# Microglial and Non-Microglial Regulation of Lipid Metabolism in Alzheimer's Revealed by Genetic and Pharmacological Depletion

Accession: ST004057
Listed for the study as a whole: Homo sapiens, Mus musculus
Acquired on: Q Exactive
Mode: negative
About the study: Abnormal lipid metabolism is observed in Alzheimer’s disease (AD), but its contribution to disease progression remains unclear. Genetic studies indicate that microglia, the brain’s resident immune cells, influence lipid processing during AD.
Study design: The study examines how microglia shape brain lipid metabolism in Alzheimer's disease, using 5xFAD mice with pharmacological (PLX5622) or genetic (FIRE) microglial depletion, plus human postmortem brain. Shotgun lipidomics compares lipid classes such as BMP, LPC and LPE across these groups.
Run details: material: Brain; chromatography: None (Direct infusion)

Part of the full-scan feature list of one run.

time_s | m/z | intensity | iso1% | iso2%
44 | 570.962 | 1.1e5 | - | -
44 | 661.531 | 1.0e5 | - | -
44 | 778.474 | 1.0e5 | - | -
44 | 737.532 | 1.0e5 | - | -
44 | 591.400 | 1.0e5 | - | -
44 | 768.953 | 9.7e4 | - | -
44 | 839.635 | 9.2e4 | - | -
44 | 760.945 | 9.2e4 | - | -
44 | 801.499 | 9.1e4 | - | -
44 | 776.938 | 8.6e4 | - | -
44 | 823.522 | 8.6e4 | - | -
44 | 602.952 | 8.5e4 | - | -
44 | 892.577 | 8.5e4 | - | -
44 | 920.609 | 7.8e4 | - | -
44 | 641.524 | 7.6e4 | - | -
44 | 784.948 | 7.3e4 | - | -
44 | 902.931 | 7.2e4 | - | -
44 | 910.934 | 7.0e4 | - | -
44 | 652.965 | 6.6e4 | - | -
44 | 626.525 | 6.5e4 | - | -
44 | 851.588 | 6.5e4 | - | -
44 | 838.935 | 5.9e4 | - | -
45 | 570.946 | 1.7e5 | - | -
45 | 832.639 | 1.5e5 | - | -
45 | 709.454 | 1.4e5 | - | -
45 | 520.965 | 1.3e5 | - | -
45 | 936.914 | 1.3e5 | - | -
45 | 702.945 | 1.1e5 | - | -
45 | 921.925 | 1.1e5 | - | -
45 | 813.517 | 1.0e5 | - | -
45 | 860.937 | 9.8e4 | - | -
45 | 942.921 | 9.5e4 | - | -
45 | 552.955 | 9.2e4 | - | -
45 | 818.932 | 8.3e4 | - | -
45 | 628.379 | 8.0e4 | - | -
45 | 660.951 | 7.5e4 | - | -
45 | 886.938 | 7.2e4 | - | -
45 | 685.587 | 7.1e4 | - | -
45 | 820.462 | 7.0e4 | - | -
45 | 673.478 | 6.9e4 | - | -
45 | 701.508 | 6.5e4 | - | -
45 | 968.940 | 1.4e5 | - | -
45 | 740.497 | 1.2e5 | - | -
45 | 836.923 | 1.1e5 | - | -
45 | 792.564 | 1.1e5 | - | -
45 | 675.938 | 8.9e4 | - | -
45 | 626.948 | 8.0e4 | - | -
45 | 656.572 | 8.0e4 | - | -
45 | 532.295 | 7.1e4 | - | -
45 | 718.940 | 6.0e4 | - | -
45 | 680.571 | 5.8e4 | - | -
46 | 775.484 | 7.3e4 | - | -
47 | 679.503 | 1.7e5 | - | -
47 | 606.886 | 1.5e5 | - | -
47 | 660.538 | 1.5e5 | - | -
47 | 792.932 | 1.4e5 | - | -
47 | 659.943 | 1.3e5 | - | -
47 | 668.960 | 1.3e5 | - | -
47 | 876.583 | 1.2e5 | - | -
47 | 804.468 | 9.6e4 | - | -
47 | 836.940 | 9.1e4 | - | -
47 | 821.932 | 8.6e4 | - | -
47 | 632.507 | 8.5e4 | - | -
47 | 781.556 | 7.9e4 | - | -
47 | 855.933 | 7.5e4 | - | -
47 | 659.517 | 7.5e4 | - | -
47 | 987.916 | 7.5e4 | 83 | -
47 | 524.296 | 7.2e4 | - | -
47 | 545.318 | 6.6e4 | - | -
47 | 918.592 | 6.5e4 | - | -
47 | 876.619 | 1.6e5 | - | -
47 | 786.943 | 1.6e5 | - | -
47 | 800.496 | 1.6e5 | - | -
47 | 752.941 | 1.5e5 | - | -
47 | 861.592 | 1.4e5 | - | -
47 | 576.951 | 1.4e5 | - | -
47 | 601.495 | 1.4e5 | - | -
47 | 629.544 | 1.3e5 | - | -
47 | 822.558 | 1.3e5 | - | -
47 | 892.925 | 1.3e5 | - | -
47 | 788.940 | 1.2e5 | - | -
47 | 761.513 | 1.2e5 | - | -
47 | 815.553 | 1.1e5 | - | -
47 | 528.306 | 1.1e5 | - | -
47 | 775.931 | 1.0e5 | - | -
47 | 854.516 | 1.0e5 | - | -
47 | 709.940 | 1.0e5 | 73 | -
47 | 871.558 | 1.0e5 | - | -
47 | 888.932 | 9.8e4 | - | -
47 | 834.944 | 9.3e4 | - | -
47 | 672.877 | 9.2e4 | - | -
47 | 769.566 | 9.1e4 | - | -
47 | 868.946 | 9.1e4 | - | -
47 | 817.611 | 9.0e4 | - | -
47 | 759.489 | 8.7e4 | - | -
47 | 872.589 | 8.6e4 | - | -
47 | 934.937 | 8.5e4 | - | -
47 | 908.919 | 8.3e4 | - | -
47 | 736.929 | 7.6e4 | - | -
47 | 676.945 | 7.4e4 | - | -
47 | 834.574 | 7.3e4 | - | -
47 | 864.613 | 6.8e4 | - | -
47 | 821.484 | 6.8e4 | - | -
47 | 861.544 | 6.6e4 | - | -
47 | 574.973 | 5.7e4 | - | -
48 | 536.960 | 1.4e5 | - | -
48 | 566.951 | 1.4e5 | - | -
48 | 926.928 | 1.4e5 | - | -
48 | 742.936 | 1.3e5 | - | -
48 | 826.935 | 1.0e5 | - | -
48 | 640.965 | 9.0e4 | - | -
48 | 540.972 | 8.6e4 | - | -
48 | 590.968 | 8.4e4 | - | -
48 | 726.942 | 8.3e4 | - | -
48 | 600.972 | 6.7e4 | - | -
48 | 859.622 | 6.6e4 | - | -
48 | 865.497 | 1.7e5 | - | -
48 | 577.448 | 1.6e5 | - | -
48 | 737.505 | 1.4e5 | - | -
48 | 786.927 | 1.4e5 | - | -
48 | 881.514 | 1.4e5 | - | -
48 | 549.317 | 1.3e5 | - | -
48 | 588.500 | 1.3e5 | - | -
48 | 518.970 | 1.2e5 | - | -
48 | 992.918 | 1.2e5 | - | -
48 | 960.931 | 1.1e5 | - | -
48 | 840.562 | 1.0e5 | - | -
48 | 552.971 | 9.0e4 | - | -
48 | 976.924 | 9.0e4 | - | -
48 | 655.948 | 8.7e4 | - | -
48 | 767.396 | 8.6e4 | - | -
48 | 634.958 | 8.4e4 | - | -
48 | 542.371 | 7.0e4 | - | -
48 | 696.476 | 6.9e4 | - | -
48 | 874.604 | 6.2e4 | - | -
48 | 730.562 | 6.0e4 | - | -
48 | 553.967 | 5.1e4 | - | -
49 | 876.525 | 9.9e4 | - | -
49 | 902.516 | 8.2e4 | - | -
49 | 781.511 | 7.8e4 | - | -
49 | 878.518 | 6.1e4 | - | -
50 | 902.634 | 6.1e4 | - | -
50 | 584.961 | 5.6e4 | - | -
50 | 721.939 | 5.4e4 | - | -
51 | 952.928 | 1.3e5 | - | -
51 | 876.932 | 8.9e4 | - | -
51 | 690.962 | 8.5e4 | - | -
51 | 784.948 | 7.4e4 | - | -
52 | 725.934 | 8.2e4 | - | -
52 | 887.606 | 1.5e5 | - | -
52 | 828.482 | 1.3e5 | 45 | -
52 | 859.519 | 1.3e5 | - | -
52 | 823.559 | 1.2e5 | - | -
52 | 877.622 | 1.1e5 | - | -
52 | 833.642 | 9.7e4 | - | -
52 | 872.516 | 8.4e4 | - | -
52 | 819.547 | 8.0e4 | - | -
52 | 780.470 | 7.7e4 | - | -
52 | 709.940 | 7.6e4 | - | -
52 | 818.579 | 7.4e4 | - | -
52 | 838.536 | 7.2e4 | - | -
52 | 855.519 | 7.1e4 | - | -
52 | 506.322 | 6.9e4 | - | -
52 | 809.563 | 6.5e4 | - | -
52 | 804.468 | 6.3e4 | - | -
52 | 680.571 | 6.1e4 | - | -
52 | 718.533 | 5.4e4 | - | -
53 | 886.919 | 1.7e5 | - | -
53 | 609.946 | 1.7e5 | - | -
53 | 737.486 | 1.7e5 | - | -
53 | 642.942 | 1.6e5 | - | -
53 | 526.954 | 1.6e5 | - | -
53 | 638.949 | 1.6e5 | - | -
53 | 892.613 | 1.5e5 | 65 | -
53 | 852.838 | 1.5e5 | - | -
53 | 774.481 | 1.4e5 | - | -
53 | 542.949 | 1.4e5 | - | -
53 | 592.946 | 1.4e5 | - | -
53 | 831.546 | 1.3e5 | - | -
53 | 739.506 | 1.3e5 | - | -
53 | 795.567 | 1.3e5 | - | -
53 | 855.500 | 1.3e5 | - | -
53 | 820.849 | 1.3e5 | - | -
53 | 568.966 | 1.2e5 | - | -
53 | 525.278 | 1.2e5 | - | -
53 | 842.929 | 1.2e5 | - | -
53 | 724.518 | 1.2e5 | - | -
53 | 752.548 | 1.2e5 | - | -
53 | 763.522 | 1.2e5 | - | -
53 | 832.510 | 1.1e5 | 62 | -
53 | 808.583 | 1.1e5 | - | -
53 | 618.963 | 1.1e5 | - | -
53 | 943.503 | 9.9e4 | - | -
53 | 500.275 | 9.9e4 | - | -
53 | 793.556 | 9.8e4 | - | -
53 | 520.949 | 9.8e4 | - | -
53 | 918.925 | 9.7e4 | - | -
53 | 625.941 | 9.5e4 | - | -
53 | 894.480 | 9.3e4 | - | -
53 | 875.924 | 9.1e4 | - | -
53 | 876.665 | 9.0e4 | - | -
53 | 955.926 | 8.9e4 | - | -
53 | 726.942 | 8.5e4 | - | -
53 | 892.925 | 8.2e4 | - | -
53 | 755.941 | 8.2e4 | - | -
53 | 808.927 | 7.3e4 | - | -
53 | 776.939 | 6.9e4 | - | -
53 | 524.977 | 6.6e4 | - | -
53 | 843.626 | 6.6e4 | - | -
53 | 790.416 | 6.0e4 | - | -
53 | 759.470 | 5.8e4 | - | -
53 | 656.572 | 5.7e4 | - | -
53 | 894.574 | 5.2e4 | - | -
53 | 850.604 | 1.6e5 | - | -
53 | 908.636 | 1.5e5 | - | -
53 | 720.952 | 1.0e5 | - | -
53 | 898.505 | 9.0e4 | - | -
53 | 701.509 | 8.8e4 | - | -
53 | 825.928 | 8.4e4 | - | -
53 | 801.481 | 8.2e4 | - | -
53 | 734.531 | 8.0e4 | - | -
53 | 808.545 | 7.5e4 | - | -
53 | 746.428 | 7.5e4 | - | -
53 | 655.504 | 7.4e4 | - | -
53 | 655.948 | 7.4e4 | - | -
53 | 850.513 | 6.6e4 | - | -
53 | 877.528 | 6.5e4 | - | -
53 | 886.503 | 5.7e4 | - | -
55 | 558.330 | 6.2e4 | - | -
55 | 866.499 | 5.9e4 | - | -
55 | 781.556 | 4.6e4 | - | -
55 | 532.296 | 4.4e4 | - | -
55 | 781.473 | 3.9e4 | - | -
55 | 590.497 | 3.6e4 | - | -
56 | 797.529 | 6.9e4 | - | -
56 | 702.541 | 4.5e4 | - | -
56 | 629.373 | 3.6e4 | - | -
57 | 558.403 | 4.6e4 | - | -
57 | 902.634 | 3.9e4 | - | -
57 | 848.517 | 3.2e4 | - | -
59 | 826.577 | 7.3e4 | - | -
60 | 845.542 | 2.3e4 | - | -
60 | 902.516 | 1.8e4 | - | -
61 | 849.593 | 3.6e4 | - | -
61 | 865.566 | 2.0e4 | - | -
61 | 804.934 | 1.7e5 | - | -
61 | 504.954 | 1.7e5 | - | -
61 | 869.561 | 1.7e5 | - | -
61 | 824.495 | 1.5e5 | - | -
61 | 544.314 | 1.5e5 | - | -
61 | 780.527 | 1.4e5 | 47 | -
61 | 905.617 | 1.4e5 | - | -
61 | 870.924 | 1.4e5 | - | -
61 | 970.916 | 1.4e5 | - | -
61 | 853.504 | 1.4e5 | - | -
61 | 763.548 | 1.3e5 | - | -
61 | 792.527 | 1.3e5 | - | -
61 | 784.501 | 1.2e5 | - | -
61 | 752.496 | 1.1e5 | 47 | -
61 | 904.927 | 1.1e5 | - | -
61 | 830.517 | 1.1e5 | - | -
61 | 837.637 | 1.1e5 | - | -
61 | 870.554 | 1.1e5 | - | -
61 | 758.485 | 1.1e5 | 58 | -
61 | 808.499 | 1.1e5 | - | -
61 | 832.639 | 1.1e5 | - | -
61 | 652.948 | 1.1e5 | - | -
61 | 819.528 | 1.0e5 | - | -
61 | 737.485 | 1.0e5 | - | -
61 | 763.564 | 1.0e5 | - | -
61 | 876.619 | 1.0e5 | - | -
61 | 767.516 | 1.0e5 | - | -
61 | 887.607 | 9.9e4 | - | -
61 | 536.960 | 9.9e4 | - | -
61 | 638.949 | 9.7e4 | - | -
61 | 809.503 | 9.4e4 | - | -
61 | 849.655 | 9.2e4 | - | -
61 | 843.546 | 9.2e4 | - | -
61 | 817.574 | 8.9e4 | - | -
61 | 752.941 | 8.7e4 | - | -
61 | 848.650 | 8.5e4 | - | -
61 | 738.942 | 8.2e4 | - | -
61 | 520.965 | 8.0e4 | - | -
61 | 892.613 | 8.0e4 | - | -
61 | 588.500 | 7.9e4 | - | -
61 | 577.448 | 7.1e4 | - | -
61 | 568.436 | 6.9e4 | - | -
61 | 718.956 | 6.7e4 | - | -
61 | 842.586 | 6.6e4 | - | -
61 | 658.523 | 6.4e4 | - | -
61 | 790.592 | 6.4e4 | - | -
61 | 542.371 | 6.1e4 | - | -
61 | 844.602 | 6.0e4 | - | -
61 | 552.955 | 5.9e4 | - | -
61 | 558.402 | 5.7e4 | - | -
61 | 680.507 | 5.4e4 | - | -
61 | 894.480 | 5.4e4 | - | -
61 | 834.574 | 5.3e4 | - | -
61 | 718.526 | 4.7e4 | - | -
61 | 784.948 | 4.5e4 | - | -
61 | 523.228 | 4.3e4 | - | -
61 | 581.431 | 3.7e4 | - | -
61 | 776.495 | 3.7e4 | - | -
61 | 988.924 | 3.5e4 | - | -
64 | 820.481 | 2.4e4 | - | -
64 | 826.487 | 1.5e5 | - | -
64 | 832.639 | 8.9e4 | 54 | -
64 | 658.523 | 6.7e4 | - | -
64 | 625.941 | 6.5e4 | - | -
64 | 876.665 | 5.2e4 | - | -
64 | 908.919 | 4.5e4 | - | -
64 | 941.800 | 2.4e4 | - | -
65 | 754.571 | 1.7e5 | - | -
65 | 819.627 | 1.7e5 | - | -
65 | 850.631 | 1.7e5 | 48 | -
65 | 793.595 | 1.6e5 | - | -
65 | 763.548 | 1.6e5 | - | -
65 | 865.497 | 1.6e5 | 26 | -
65 | 783.489 | 1.6e5 | - | -
65 | 530.298 | 1.6e5 | - | -
65 | 779.575 | 1.5e5 | - | -
65 | 609.946 | 1.5e5 | - | -
65 | 830.542 | 1.5e5 | - | -
65 | 670.939 | 1.4e5 | - | -
65 | 692.939 | 1.4e5 | - | -
65 | 820.849 | 1.4e5 | - | -
65 | 786.847 | 1.3e5 | - | -
65 | 833.607 | 1.3e5 | - | -
65 | 882.526 | 1.3e5 | - | -
65 | 795.566 | 1.3e5 | - | -
65 | 542.949 | 1.2e5 | - | -
65 | 683.590 | 1.2e5 | - | -
65 | 789.522 | 1.2e5 | - | -
65 | 800.496 | 1.2e5 | - | -
65 | 536.960 | 1.2e5 | - | -
65 | 652.948 | 1.2e5 | - | -
65 | 601.495 | 1.2e5 | - | -
65 | 842.622 | 1.1e5 | 51 | -
65 | 712.436 | 1.1e5 | - | -
65 | 737.504 | 1.1e5 | - | -
65 | 627.376 | 1.1e5 | - | -
65 | 887.606 | 1.1e5 | - | -
65 | 926.928 | 1.1e5 | - | -
65 | 812.533 | 1.0e5 | - | -
65 | 849.655 | 1.0e5 | - | -
65 | 825.498 | 1.0e5 | - | -
65 | 568.966 | 1.0e5 | - | -
65 | 588.500 | 1.0e5 | - | -
65 | 752.941 | 9.8e4 | - | -
65 | 828.483 | 9.8e4 | - | -
65 | 724.517 | 9.8e4 | - | -
65 | 725.934 | 9.7e4 | - | -
65 | 518.970 | 9.7e4 | - | -
65 | 855.500 | 9.5e4 | - | -
65 | 815.552 | 9.5e4 | - | -
65 | 661.531 | 9.4e4 | - | -
65 | 603.472 | 9.4e4 | - | -
65 | 867.545 | 9.2e4 | - | -
65 | 843.527 | 9.0e4 | - | -
65 | 960.930 | 8.9e4 | - | -
65 | 520.949 | 8.8e4 | - | -
65 | 876.932 | 8.7e4 | - | -
65 | 859.520 | 8.6e4 | - | -
65 | 854.516 | 8.4e4 | - | -
65 | 702.945 | 8.3e4 | - | -
65 | 568.436 | 8.3e4 | - | -
65 | 826.936 | 8.2e4 | - | -
65 | 520.965 | 8.1e4 | - | -
65 | 745.435 | 8.0e4 | - | -
65 | 844.602 | 7.7e4 | - | -
65 | 838.626 | 7.5e4 | - | -
65 | 802.938 | 7.4e4 | - | -
65 | 864.565 | 7.2e4 | - | -
65 | 545.317 | 7.1e4 | - | -
65 | 871.558 | 7.1e4 | - | -
65 | 893.616 | 7.0e4 | - | -
65 | 861.545 | 7.0e4 | - | -
65 | 702.541 | 6.8e4 | - | -
65 | 776.939 | 6.7e4 | - | -
65 | 684.955 | 6.6e4 | - | -
65 | 549.317 | 6.5e4 | - | -
65 | 759.470 | 6.4e4 | - | -
65 | 680.507 | 6.3e4 | - | -
65 | 776.495 | 6.2e4 | - | -
65 | 685.587 | 6.1e4 | - | -
65 | 754.493 | 6.1e4 | - | -
65 | 801.481 | 6.0e4 | - | -
65 | 633.501 | 5.9e4 | - | -
65 | 775.484 | 5.6e4 | - | -
65 | 920.608 | 5.6e4 | - | -
65 | 720.952 | 5.5e4 | - | -
65 | 626.525 | 5.5e4 | - | -
65 | 659.517 | 5.3e4 | - | -
65 | 834.945 | 5.1e4 | - | -
65 | 864.613 | 5.1e4 | - | -
65 | 898.504 | 5.0e4 | - | -
65 | 760.413 | 5.0e4 | - | -
65 | 540.972 | 5.0e4 | - | -
65 | 830.624 | 4.7e4 | - | -
65 | 680.571 | 4.5e4 | - | -
